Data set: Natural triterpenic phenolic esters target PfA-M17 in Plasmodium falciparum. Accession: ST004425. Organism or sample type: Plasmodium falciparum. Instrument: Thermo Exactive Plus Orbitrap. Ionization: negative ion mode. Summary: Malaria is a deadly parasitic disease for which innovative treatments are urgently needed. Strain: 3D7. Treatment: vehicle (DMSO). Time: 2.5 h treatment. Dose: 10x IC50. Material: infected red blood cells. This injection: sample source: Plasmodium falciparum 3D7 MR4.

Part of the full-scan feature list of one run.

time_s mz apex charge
844 598.050 1.3e6 1
845 415.353 4.8e6 1
845 161.081 2.5e6 -
845 174.960 2.0e6 -
846 302.233 3.9e6 1
846 391.309 2.3e6 1
848 777.948 1.7e6 1
848 218.139 3.9e6 -
848 452.951 3.6e6 1
848 248.023 2.3e6 1
848 853.049 8.5e5 1
848 704.016 8.0e5 1
848 628.915 6.8e5 1
848 427.018 5.7e5 -
849 332.055 7.9e5 1
850 355.259 2.5e6 -
851 143.035 2.3e6 -
851 146.090 1.8e6 1
851 378.097 1.4e6 1
851 401.015 1.5e6 1
851 345.239 1.2e6 -
852 303.083 9.6e5 -
854 158.118 1.5e6 -
854 182.988 1.9e6 -
855 260.150 1.2e6 1
855 268.191 6.5e5 1
855 246.170 6.6e5 1
856 232.155 4.5e6 -
856 481.008 1.1e6 1
856 200.129 5.8e5 1
857 196.938 1.2e6 -
858 191.019 4.1e6 -
858 214.181 5.4e6 -
858 182.988 3.4e6 -
858 226.996 9.3e5 1
860 191.092 4.9e6 -
860 341.038 2.2e6 1
860 218.139 2.2e6 -
861 214.181 5.5e6 -
861 410.026 1.1e6 1
861 174.960 1.0e6 -
862 191.019 4.9e6 -
862 272.222 8.1e5 1
862 362.616 6.5e5 2
862 158.082 7.7e5 -
863 182.988 4.1e6 1
863 224.056 5.8e5 -
863 284.222 1.3e6 1
864 286.238 3.4e6 1
864 304.176 2.1e6 1
864 174.953 1.3e6 -
864 280.131 1.2e6 1
864 457.602 7.1e5 2
865 214.181 5.5e6 -
865 232.155 5.3e6 -
865 243.009 7.2e5 -
865 344.243 7.0e5 -
865 464.097 6.9e5 1
865 112.985 6.1e5 -
865 182.988 4.1e6 -
866 462.066 1.2e6 1
866 215.176 1.1e6 1
867 306.047 1.1e6 -
868 496.025 1.6e6 1
868 302.051 1.5e6 1
869 172.098 3.3e6 1
869 129.055 2.2e6 1
869 127.076 1.1e6 1
869 169.048 7.7e5 -
870 329.280 1.1e6 1
870 212.129 5.4e5 1
871 401.337 8.4e5 1
871 611.095 5.5e5 1
871 481.008 1.4e6 1
872 718.304 6.4e5 1
873 217.071 4.5e6 1
873 224.056 1.2e6 1
874 156.102 2.8e6 -
874 369.589 1.0e6 2
874 331.259 6.7e5 1
875 191.092 4.1e6 -
875 174.953 9.0e5 -
875 170.118 7.2e5 -
875 214.181 4.4e6 -
876 157.086 3.9e6 -
876 187.061 6.9e5 1
877 141.017 2.3e6 -
877 264.136 1.0e6 -
877 256.228 6.3e5 1
878 288.181 4.3e6 -
878 268.131 3.6e6 1
878 191.019 3.2e6 -
878 292.176 9.6e5 -
879 159.102 4.8e6 -
880 121.029 2.1e6 -
880 156.103 4.3e6 -
880 121.029 3.7e6 -
880 174.953 7.6e5 -
881 143.071 2.2e6 1
882 390.249 6.5e5 1
